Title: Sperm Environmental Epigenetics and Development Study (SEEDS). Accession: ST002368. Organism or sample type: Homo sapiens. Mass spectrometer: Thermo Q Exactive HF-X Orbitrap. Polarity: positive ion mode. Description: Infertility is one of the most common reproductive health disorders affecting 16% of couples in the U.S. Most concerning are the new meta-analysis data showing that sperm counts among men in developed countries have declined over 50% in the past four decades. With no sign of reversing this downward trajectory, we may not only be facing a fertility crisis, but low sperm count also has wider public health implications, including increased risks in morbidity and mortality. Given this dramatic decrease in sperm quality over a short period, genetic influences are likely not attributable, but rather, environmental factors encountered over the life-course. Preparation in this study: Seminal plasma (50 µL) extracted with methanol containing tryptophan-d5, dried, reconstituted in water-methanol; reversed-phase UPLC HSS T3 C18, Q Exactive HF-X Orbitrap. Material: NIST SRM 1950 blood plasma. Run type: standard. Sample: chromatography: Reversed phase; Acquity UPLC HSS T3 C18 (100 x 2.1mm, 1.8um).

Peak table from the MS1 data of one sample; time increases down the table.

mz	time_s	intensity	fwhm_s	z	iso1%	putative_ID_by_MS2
782.5700	1078	2.0e7	6	1	48
166.9849	1080	2.5e8	9	1	3
120.9795	1080	1.2e8	6	-	-
164.9845	1080	6.1e7	14	-	-
192.0084	1080	3.9e7	16	-	-
129.0303	1080	2.5e7	11	-	-
729.5909	1080	1.8e7	6	1	45	SM 36:2;O2, C41H81N2O6P [M+H]+
159.9823	1080	1.7e7	68	-	-
118.1227	1082	9.2e7	13	-	-
732.5543	1082	1.8e7	6	1	42
166.9849	1085	2.3e8	14	-	-
120.9795	1085	1.1e8	5	-	-
168.9803	1085	8.9e7	8	-	-
87.0805	1085	6.9e7	11	-	-
164.9845	1085	5.4e7	8	-	-
122.9749	1085	4.4e7	9	-	-
806.5702	1085	3.9e7	6	1	49	PC 38:6, C46H80NO8P [M+H]+
828.5522	1085	1.5e7	6	1	46
120.9794	1088	1.1e8	6	-	-
782.5700	1088	7.8e7	5	1	49
804.5519	1088	1.9e7	5	1	51
758.5698	1091	1.7e8	6	1	46	PC 34:2, C42H80NO8P [M+H]+
408.2473	1091	1.3e7	8	2	48
780.5517	1093	2.9e7	6	1	49	C42H80NNaO8P+
87.0805	1094	6.5e7	6	-	-
192.0084	1096	4.0e7	11	-	-
808.5860	1096	2.5e7	6	1	51
159.9823	1096	1.7e7	16	-	-
134.9587	1099	2.1e7	19	-	-
118.1227	1100	8.8e7	15	-	-
784.5857	1100	5.2e7	8	1	48
134.1176	1100	5.2e7	15	-	-
153.0057	1100	2.3e7	12	-	-
164.9846	1102	6.3e7	23	-	-
166.9850	1103	2.5e8	18	-	-
167.9828	1103	1.4e8	18	-	-
120.9795	1103	1.3e8	27	-	-
87.0805	1103	7.2e7	27	-	-
199.0111	1103	5.4e7	24	-	-
122.9749	1103	5.0e7	21	-	-
192.0085	1103	4.0e7	13	-	-
121.9873	1103	3.2e7	21	-	-
129.0303	1103	2.4e7	17	-	-
151.0053	1103	2.0e7	32	-	-
731.6068	1103	1.5e7	7	1	45	SM 36:1;O2, C41H83N2O6P [M+H]+
806.5679	1106	3.6e7	7	1	47
788.5573	1106	1.4e7	6	1	47
369.3515	1108	2.9e8	6	1	29
756.5521	1108	1.1e8	4	-	-
734.5701	1108	6.6e7	4	1	43
742.5752	1108	5.0e7	6	-	-	PC O-34:3, C42H80NO7P [M+H]+
794.5678	1108	2.4e7	4	1	44
772.5858	1108	1.6e7	6	1	49	C43H83NO8P+
832.5839	1109	1.4e7	5	1	46
134.9587	1112	2.1e7	13	-	-
768.5910	1112	1.5e7	6	1	49	PC O-36:4, C44H82NO7P [M+H]+
118.1228	1114	6.6e7	8	-	-
760.5857	1115	9.4e7	6	1	46	PC 34:1, C42H82NO8P [M+H]+
782.5678	1115	2.3e7	6	1	48	C42H82NNaO8P+
166.9849	1117	2.6e8	5	-	-
164.9846	1117	6.7e7	5	-	-
192.0084	1117	4.1e7	5	-	-
167.9828	1118	1.4e8	17	-	-
122.9749	1118	5.2e7	6	-	-
153.0057	1118	2.6e7	9	-	-
151.0053	1118	2.0e7	9	-	-
118.1227	1120	8.9e7	12	-	-
134.9586	1120	2.3e7	8	-	-
794.6066	1120	1.3e7	6	1	53	PC O-38:5, C46H84NO7P [M+H]+
129.0303	1123	2.6e7	20	-	-
168.9803	1124	1.1e8	41	-	-
164.9846	1124	6.8e7	12	-	-
199.0111	1124	5.9e7	17	-	-
810.6017	1124	5.3e7	6	1	52	PC 38:4, C46H84NO8P [M+H]+
121.9873	1124	3.6e7	19	-	-
832.5837	1124	1.4e7	6	1	48
122.9749	1126	5.5e7	9	-	-
134.1176	1126	4.6e7	9	-	-
786.6014	1129	7.9e7	8	1	49	PC 36:2, C44H84NO8P [M+H]+
808.5835	1129	2.0e7	8	1	47
151.0053	1131	2.2e7	9	-	-
120.9795	1137	1.6e8	16	-	-
153.0057	1137	3.1e7	8	-	-
167.9828	1139	1.5e8	14	-	-
118.1227	1139	9.7e7	19	-	-
134.1176	1139	6.0e7	14	-	-
192.0085	1139	4.5e7	13	-	-
129.0303	1139	2.9e7	16	-	-
151.0053	1139	2.5e7	11	-	-
663.4962	1140	3.6e7	5	-	-
812.6173	1143	2.6e7	6	1	49	PC 38:3, C46H86NO8P [M+H]+
685.4360	1145	2.3e7	8	1	44
663.4542	1145	1.3e7	6	1	42	C42H64O4P+
164.9846	1146	8.3e7	17	-	-
199.0111	1146	7.0e7	24	-	-
639.4964	1146	1.4e7	6	1	43
166.9850	1150	3.5e8	36	-	-
120.9795	1150	1.7e8	9	-	-
168.9803	1150	1.3e8	24	-	-
122.9750	1150	6.7e7	8	-	-
192.0085	1150	4.5e7	11	-	-
153.0057	1150	3.3e7	14	-	-
201.0065	1150	2.9e7	48	-	-
134.9587	1151	2.9e7	22	-	-
151.0053	1151	2.7e7	17	-	-
589.4807	1153	1.4e7	6	1	41	C35H66NaO5+
663.4965	1154	2.9e7	6	1	47
121.9873	1157	4.5e7	30	-	-
129.0303	1157	3.0e7	14	-	-
133.0347	1157	2.4e7	36	-	-
122.9749	1159	6.8e7	6	-	-
788.6172	1161	1.6e7	9	1	50	PC 36:1, C44H86NO8P [M+H]+
120.9794	1162	1.7e8	8	-	-
639.4963	1164	6.9e7	6	1	42
129.0303	1165	2.9e7	6	-	-
833.6518	1165	1.4e7	6	-	-	C47H91N2O6P [M+Na]+
